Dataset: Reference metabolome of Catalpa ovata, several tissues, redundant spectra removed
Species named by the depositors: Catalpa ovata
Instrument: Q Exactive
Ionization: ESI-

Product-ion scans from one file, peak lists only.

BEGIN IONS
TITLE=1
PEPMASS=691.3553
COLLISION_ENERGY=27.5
59.0125 6
61.9870 5
71.0125 7
83.0490 5
101.0231 4
113.0233 4
133.0285 5
161.0236 16
163.1125 3
171.1018 3
201.1127 22
209.1178 100
210.1212 7
227.1285 13
253.0925 9
329.0665 6
END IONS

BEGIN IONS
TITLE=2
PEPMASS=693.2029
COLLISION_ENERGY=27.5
59.0123 10
61.9869 15
71.0125 18
83.0125 74
99.0075 17
101.0232 37
113.0231 9
119.0492 16
127.0026 39
133.0281 10
135.0438 11
139.0391 58
149.0592 9
151.0022 11
153.0542 8
161.0237 21
163.0018 7
163.0386 10
165.0181 7
166.0264 20
175.0380 7
178.0261 13
179.0338 16
179.0698 13
181.0128 11
181.0499 28
193.0500 28
194.0207 9
196.0367 22
211.0607 89
223.0600 16
241.0718 17
373.1300 13
403.1380 9
531.1475 12
693.2007 100
END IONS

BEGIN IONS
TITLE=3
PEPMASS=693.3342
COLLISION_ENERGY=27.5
55.0175 2
59.0125 39
61.9871 5
71.0125 43
72.9918 4
73.0282 11
75.0076 2
83.0126 5
85.0282 16
87.0075 3
89.0232 27
95.0127 4
99.0076 29
101.0233 20
108.0205 3
111.0075 3
113.0233 22
119.0339 7
131.0337 3
133.0287 4
135.0446 5
137.0236 4
145.0284 2
149.0448 5
152.0103 2
161.0236 9
161.0444 5
175.0394 2
179.0342 7
191.0552 5
399.2390 2
471.3130 2
531.2845 4
561.2912 21
562.2951 4
693.3354 100
END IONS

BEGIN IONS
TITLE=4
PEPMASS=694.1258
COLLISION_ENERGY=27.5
59.0125 19
71.0126 38
72.9918 26
75.0076 15
83.0126 8
85.0282 36
87.0075 9
89.0232 8
95.0127 8
99.0074 13
103.0024 7
113.0234 44
125.0234 19
133.0288 13
137.0233 9
139.0026 8
151.0031 17
153.0182 11
175.0239 7
177.0186 10
178.9979 11
193.0138 8
193.0348 28
216.0295 7
269.0463 7
284.0320 7
285.0396 10
297.0398 28
301.0343 18
315.0501 7
324.0514 48
342.0618 88
343.0642 9
351.0567 100
352.0598 10
694.1185 14
END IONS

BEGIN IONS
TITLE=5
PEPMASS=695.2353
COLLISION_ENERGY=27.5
59.0125 12
61.9870 20
71.0126 8
85.0281 4
101.0232 4
117.0335 30
119.0492 16
133.0284 5
136.0157 8
145.0286 100
146.0318 4
151.0391 9
161.0237 14
163.0392 12
166.0260 6
179.0342 3
181.0499 5
307.0823 58
308.0851 4
373.1293 24
387.1469 4
503.3388 12
533.2383 5
533.3142 3
679.3708 5
695.2375 24
END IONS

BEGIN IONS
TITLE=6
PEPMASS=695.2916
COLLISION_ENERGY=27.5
59.0125 12
71.0125 10
83.0126 4
89.0232 7
101.0233 9
113.0230 4
117.0335 38
119.0491 22
133.0288 6
145.0286 100
146.0321 5
161.0237 12
161.0598 6
163.0393 26
177.0544 4
205.0500 8
265.0713 4
533.2401 7
695.2911 76
END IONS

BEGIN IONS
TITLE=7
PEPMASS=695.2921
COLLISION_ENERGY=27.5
59.0125 9
71.0125 7
85.0282 3
89.0233 4
101.0231 4
113.0233 4
117.0335 12
119.0491 6
133.0285 39
135.0441 13
145.0286 30
161.0235 100
162.0269 4
163.0390 7
179.0343 13
533.3071 4
END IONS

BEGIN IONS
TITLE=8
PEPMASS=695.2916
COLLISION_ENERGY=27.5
59.0131 13
71.0132 9
89.0232 6
101.0234 6
113.0235 5
117.0335 35
119.0491 19
133.0285 14
135.0441 6
145.0286 100
146.0321 4
161.0235 45
163.0393 22
179.0344 6
471.3002 7
485.2911 11
533.2250 28
534.2279 4
END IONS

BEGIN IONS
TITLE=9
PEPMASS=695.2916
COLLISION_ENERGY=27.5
59.0125 12
71.0125 10
83.0126 4
89.0232 7
101.0233 9
113.0230 4
117.0335 38
119.0491 22
133.0288 6
145.0286 100
146.0321 5
161.0237 12
161.0598 6
163.0393 26
177.0544 4
205.0500 8
265.0713 4
533.2401 7
695.2911 76
END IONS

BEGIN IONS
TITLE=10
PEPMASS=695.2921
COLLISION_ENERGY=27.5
59.0125 4
71.0125 4
117.0335 26
119.0491 11
145.0285 100
146.0321 5
161.0234 7
163.0391 13
533.2391 52
534.2426 8
695.2902 21
END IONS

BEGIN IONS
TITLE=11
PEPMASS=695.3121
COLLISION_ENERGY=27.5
59.0125 100
78.9577 13
695.3102 56
END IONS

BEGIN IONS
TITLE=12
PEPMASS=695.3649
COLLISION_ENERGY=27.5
58.0046 2
59.0125 12
60.9917 7
61.9870 11
71.0125 6
71.0489 18
73.0281 2
85.0282 2
85.9996 2
89.0230 3
101.0232 3
113.0234 3
119.0489 1
133.0284 2
135.0440 2
137.0231 2
145.0284 2
158.0361 2
160.0155 2
161.0233 3
175.0387 4
177.0184 2
179.0345 2
202.0264 10
386.2468 2
393.2794 2
399.2546 2
453.2999 4
471.3112 33
472.3129 5
533.3116 21
534.3173 3
575.3222 17
576.3262 3
635.3424 3
695.3646 100
END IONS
